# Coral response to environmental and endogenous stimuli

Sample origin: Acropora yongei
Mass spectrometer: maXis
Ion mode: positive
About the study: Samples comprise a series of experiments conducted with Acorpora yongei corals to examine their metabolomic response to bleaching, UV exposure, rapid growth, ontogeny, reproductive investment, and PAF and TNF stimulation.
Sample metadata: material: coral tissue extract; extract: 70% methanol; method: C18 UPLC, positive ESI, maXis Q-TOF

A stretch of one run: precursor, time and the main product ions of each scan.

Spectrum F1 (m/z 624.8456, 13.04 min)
[216.924]=46
[226.951]=100
[294.942]=21
[352.895]=35
[354.897]=21
[362.933]=34
[404.914]=18
[420.884]=38
[422.887]=30
[622.423]=18

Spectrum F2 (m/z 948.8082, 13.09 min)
[158.964]=65
[200.957]=38
[226.952]=75
[336.928]=54
[362.920]=26
[472.893]=24
[540.897]=100
[541.895]=27
[608.877]=40
[676.871]=26

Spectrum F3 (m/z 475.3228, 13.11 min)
[135.002]=4
[200.951]=13
[202.955]=3
[207.026]=2
[213.141]=2
[242.925]=2
[252.874]=2
[291.195]=2
[428.027]=3
[475.324]=100

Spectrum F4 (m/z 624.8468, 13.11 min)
[158.964]=19
[200.954]=46
[216.923]=77
[218.917]=22
[226.952]=100
[265.107]=16
[285.942]=19
[294.934]=17
[336.932]=27
[352.897]=24

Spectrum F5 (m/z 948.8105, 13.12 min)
[226.949]=100
[336.927]=31
[404.914]=31
[430.919]=18
[472.903]=29
[498.916]=18
[540.882]=24
[608.875]=32
[676.857]=25
[677.849]=18

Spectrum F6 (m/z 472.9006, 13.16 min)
[135.002]=14
[158.963]=34
[174.953]=14
[200.952]=100
[226.954]=12
[242.935]=14
[244.956]=12
[275.185]=11
[338.919]=18
[471.228]=13

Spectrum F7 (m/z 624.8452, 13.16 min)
[158.967]=32
[200.950]=29
[216.925]=38
[226.952]=91
[336.930]=43
[352.896]=100
[362.926]=37
[363.940]=32
[404.920]=39
[420.894]=40

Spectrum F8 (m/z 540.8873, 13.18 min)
[90.985]=7
[158.964]=23
[161.058]=7
[174.951]=16
[182.980]=7
[200.951]=100
[201.955]=8
[226.951]=13
[472.815]=7
[479.280]=8

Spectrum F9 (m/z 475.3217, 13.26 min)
[131.000]=8
[212.971]=9
[214.915]=8
[226.950]=13
[246.222]=9
[259.105]=8
[274.911]=8
[344.873]=9
[345.184]=8
[475.324]=100
